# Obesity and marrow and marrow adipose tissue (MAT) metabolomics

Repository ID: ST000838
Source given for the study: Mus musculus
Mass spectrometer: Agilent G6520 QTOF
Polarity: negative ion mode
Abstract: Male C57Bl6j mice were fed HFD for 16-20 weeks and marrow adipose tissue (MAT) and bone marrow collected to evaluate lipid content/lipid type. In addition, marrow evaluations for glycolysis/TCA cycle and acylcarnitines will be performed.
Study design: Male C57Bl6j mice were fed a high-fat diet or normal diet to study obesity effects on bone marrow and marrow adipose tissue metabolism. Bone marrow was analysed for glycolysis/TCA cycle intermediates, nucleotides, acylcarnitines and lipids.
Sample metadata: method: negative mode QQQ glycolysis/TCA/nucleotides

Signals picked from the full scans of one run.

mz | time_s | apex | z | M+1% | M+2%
408.286 | 1403 | 9.2e2 | - | - | -
532.317 | 1403 | 9.2e2 | - | - | -
504.300 | 1404 | 1.5e3 | - | - | -
194.909 | 1404 | 9.7e2 | - | - | -
316.066 | 1404 | 9.1e2 | - | - | -
491.276 | 1404 | 8.8e2 | - | - | -
499.278 | 1405 | 8.6e2 | - | - | -
257.820 | 1406 | 9.0e2 | - | - | -
663.344 | 1407 | 7.6e2 | - | - | -
248.047 | 1408 | 9.4e2 | - | - | -
230.917 | 1409 | 8.3e2 | - | - | -
390.258 | 1409 | 8.3e2 | - | - | -
119.017 | 1410 | 1.2e3 | - | - | -
329.096 | 1410 | 1.1e3 | - | - | -
501.272 | 1411 | 1.5e3 | - | - | -
233.061 | 1411 | 1.2e3 | - | - | -
419.218 | 1411 | 9.0e2 | - | - | -
439.883 | 1411 | 7.3e2 | - | - | -
253.022 | 1413 | 1.3e3 | - | - | -
174.062 | 1413 | 7.5e2 | - | - | -
505.280 | 1415 | 1.2e3 | - | - | -
477.272 | 1417 | 1.1e3 | - | - | -
250.984 | 1417 | 1.0e3 | - | - | -
261.059 | 1417 | 9.9e2 | - | - | -
257.822 | 1417 | 8.8e2 | - | - | -
309.104 | 1418 | 1.2e3 | - | - | -
194.910 | 1418 | 1.1e3 | - | - | -
294.893 | 1419 | 1.6e3 | - | - | -
517.283 | 1420 | 1.0e3 | - | - | -
534.812 | 1420 | 9.6e2 | - | - | -
661.376 | 1420 | 7.8e2 | - | - | -
331.923 | 1422 | 1.4e3 | - | - | -
119.016 | 1422 | 1.0e3 | - | - | -
339.036 | 1423 | 1.3e3 | - | - | -
434.301 | 1423 | 1.0e3 | - | - | -
272.887 | 1423 | 9.0e2 | - | - | -
531.304 | 1423 | 8.6e2 | - | - | -
180.992 | 1424 | 1.3e3 | - | - | -
635.361 | 1424 | 1.1e3 | - | - | -
329.094 | 1425 | 8.0e2 | - | - | -
521.009 | 1426 | 1.3e3 | - | - | -
473.270 | 1426 | 1.2e3 | - | - | -
214.917 | 1426 | 1.0e3 | - | - | -
444.869 | 1428 | 9.6e2 | - | - | -
209.064 | 1428 | 8.2e2 | - | - | -
499.285 | 1429 | 7.9e2 | - | - | -
238.981 | 1430 | 1.3e3 | - | - | -
518.853 | 1430 | 1.0e3 | - | - | -
194.938 | 1430 | 8.3e2 | - | - | -
177.041 | 1430 | 8.3e2 | - | - | -
408.284 | 1430 | 7.6e2 | - | - | -
255.826 | 1430 | 7.5e2 | - | - | -
345.095 | 1431 | 1.6e3 | - | - | -
504.295 | 1431 | 1.4e3 | - | - | -
444.871 | 1433 | 9.8e2 | - | - | -
673.340 | 1433 | 8.7e2 | - | - | -
372.868 | 1433 | 7.8e2 | - | - | -
230.917 | 1435 | 8.5e2 | - | - | -
473.275 | 1436 | 1.2e3 | - | - | -
447.272 | 1436 | 9.0e2 | - | - | -
299.823 | 1436 | 7.9e2 | - | - | -
517.279 | 1437 | 9.8e2 | - | - | -
343.998 | 1437 | 8.8e2 | - | - | -
412.831 | 1437 | 8.3e2 | - | - | -
270.901 | 1437 | 8.2e2 | - | - | -
534.816 | 1438 | 8.3e2 | - | - | -
327.023 | 1439 | 1.5e3 | - | - | -
434.300 | 1440 | 9.1e2 | - | - | -
352.861 | 1441 | 1.6e3 | - | - | -
235.927 | 1441 | 8.0e2 | - | - | -
338.973 | 1442 | 1.0e3 | - | - | -
348.883 | 1442 | 9.3e2 | - | - | -
418.237 | 1443 | 1.2e3 | - | - | -
513.303 | 1443 | 1.0e3 | - | - | -
188.984 | 1444 | 1.0e3 | - | - | -
531.293 | 1444 | 8.7e2 | - | - | -
173.077 | 1445 | 8.3e2 | - | - | -
501.269 | 1446 | 1.5e3 | - | - | -
119.020 | 1446 | 1.1e3 | - | - | -
235.923 | 1447 | 9.9e2 | - | - | -
339.035 | 1448 | 1.3e3 | - | - | -
197.040 | 1448 | 9.1e2 | - | - | -
446.249 | 1448 | 7.3e2 | - | - | -
327.020 | 1449 | 1.4e3 | - | - | -
253.021 | 1449 | 9.6e2 | - | - | -
444.870 | 1450 | 9.6e2 | - | - | -
352.864 | 1451 | 1.4e3 | - | - | -
329.926 | 1451 | 1.1e3 | - | - | -
531.304 | 1451 | 8.2e2 | - | - | -
456.834 | 1452 | 1.0e3 | 1 | 38 | -
248.046 | 1452 | 9.6e2 | - | - | -
504.297 | 1453 | 1.2e3 | - | - | -
530.321 | 1453 | 1.1e3 | - | - | -
309.106 | 1453 | 1.0e3 | - | - | -
517.284 | 1453 | 9.3e2 | - | - | -
315.907 | 1453 | 8.2e2 | - | - | -
372.873 | 1453 | 7.6e2 | - | - | -
235.927 | 1454 | 9.6e2 | - | - | -
338.973 | 1454 | 8.0e2 | - | - | -
156.947 | 1456 | 1.3e3 | - | - | -
518.857 | 1456 | 9.3e2 | - | - | -
472.255 | 1456 | 9.1e2 | - | - | -
444.866 | 1456 | 9.0e2 | - | - | -
486.251 | 1458 | 9.6e2 | - | - | -
188.983 | 1459 | 1.0e3 | - | - | -
195.813 | 1460 | 8.9e2 | - | - | -
177.044 | 1460 | 8.2e2 | - | - | -
284.271 | 1462 | 9.0e2 | - | - | -
352.861 | 1464 | 1.5e3 | 1 | 32 | -
119.018 | 1464 | 1.1e3 | - | - | -
390.258 | 1464 | 8.7e2 | - | - | -
474.258 | 1464 | 7.9e2 | - | - | -
309.104 | 1465 | 1.1e3 | - | - | -
371.873 | 1465 | 8.5e2 | - | - | -
194.914 | 1467 | 9.0e2 | - | - | -
472.252 | 1467 | 8.9e2 | - | - | -
418.233 | 1468 | 1.0e3 | - | - | -
500.844 | 1468 | 9.6e2 | - | - | -
270.901 | 1468 | 8.5e2 | - | - | -
434.975 | 1469 | 7.4e2 | - | - | -
272.888 | 1470 | 8.2e2 | - | - | -
486.259 | 1470 | 8.1e2 | - | - | -
531.299 | 1472 | 8.0e2 | - | - | -
255.825 | 1472 | 7.5e2 | - | - | -
368.890 | 1472 | 7.5e2 | - | - | -
338.975 | 1473 | 8.7e2 | - | - | -
486.254 | 1474 | 8.8e2 | - | - | -
460.239 | 1474 | 7.9e2 | - | - | -
473.273 | 1476 | 1.1e3 | - | - | -
293.896 | 1478 | 1.6e3 | - | - | -
208.073 | 1478 | 9.0e2 | - | - | -
502.266 | 1479 | 8.2e2 | - | - | -
477.269 | 1480 | 8.7e2 | - | - | -
197.040 | 1480 | 8.3e2 | - | - | -
367.890 | 1481 | 1.1e3 | - | - | -
256.239 | 1482 | 1.1e3 | - | - | -
486.256 | 1483 | 9.6e2 | - | - | -
294.893 | 1486 | 1.3e3 | - | - | -
504.299 | 1487 | 1.1e3 | - | - | -
253.019 | 1490 | 9.9e2 | - | - | -
233.062 | 1490 | 9.9e2 | - | - | -
177.042 | 1490 | 7.5e2 | - | - | -
430.839 | 1491 | 9.5e2 | - | - | -
416.274 | 1491 | 7.7e2 | - | - | -
530.329 | 1492 | 8.4e2 | - | - | -
233.059 | 1494 | 1.1e3 | - | - | -
274.055 | 1494 | 9.4e2 | - | - | -
434.296 | 1494 | 7.7e2 | - | - | -
191.022 | 1495 | 1.0e3 | - | - | -
446.247 | 1495 | 7.4e2 | - | - | -
235.925 | 1497 | 9.7e2 | - | - | -
368.887 | 1497 | 8.0e2 | - | - | -
356.999 | 1498 | 9.6e2 | - | - | -
439.880 | 1500 | 1.1e3 | - | - | -
119.019 | 1500 | 1.0e3 | - | - | -
180.992 | 1500 | 9.6e2 | - | - | -
338.972 | 1500 | 8.1e2 | - | - | -
490.286 | 1501 | 1.1e3 | - | - | -
449.297 | 1501 | 7.3e2 | - | - | -
233.063 | 1502 | 1.0e3 | - | - | -
444.871 | 1502 | 9.2e2 | - | - | -
372.871 | 1502 | 8.1e2 | - | - | -
518.854 | 1503 | 1.3e3 | - | - | -
188.985 | 1503 | 9.7e2 | - | - | -
214.917 | 1503 | 9.2e2 | - | - | -
500.844 | 1503 | 8.6e2 | - | - | -
315.908 | 1503 | 8.5e2 | - | - | -
230.919 | 1504 | 9.4e2 | - | - | -
529.291 | 1506 | 9.4e2 | - | - | -
462.274 | 1507 | 1.5e3 | - | - | -
309.104 | 1507 | 9.0e2 | - | - | -
209.068 | 1507 | 7.5e2 | - | - | -
209.064 | 1509 | 7.7e2 | - | - | -
188.983 | 1511 | 1.0e3 | - | - | -
441.876 | 1511 | 9.0e2 | - | - | -
270.900 | 1511 | 7.6e2 | - | - | -
444.868 | 1511 | 7.4e2 | - | - | -
530.327 | 1513 | 1.0e3 | - | - | -
515.287 | 1514 | 1.0e3 | - | - | -
371.871 | 1514 | 8.1e2 | - | - | -
329.926 | 1515 | 1.5e3 | - | - | -
233.062 | 1516 | 1.0e3 | - | - | -
446.241 | 1516 | 7.5e2 | - | - | -
331.921 | 1517 | 9.9e2 | - | - | -
504.293 | 1518 | 7.8e2 | - | - | -
193.056 | 1518 | 7.4e2 | - | - | -
338.972 | 1520 | 9.3e2 | - | - | -
372.869 | 1520 | 8.8e2 | - | - | -
501.272 | 1522 | 9.1e2 | - | - | -
473.850 | 1522 | 7.4e2 | - | - | -
297.825 | 1524 | 8.0e2 | - | - | -
253.019 | 1526 | 1.0e3 | - | - | -
475.847 | 1526 | 9.4e2 | - | - | -
501.269 | 1528 | 1.1e3 | - | - | -
212.934 | 1529 | 1.1e3 | - | - | -
230.916 | 1530 | 8.4e2 | - | - | -
500.839 | 1531 | 8.1e2 | - | - | -
248.048 | 1535 | 8.4e2 | - | - | -
338.968 | 1535 | 7.6e2 | - | - | -
529.289 | 1537 | 1.0e3 | - | - | -
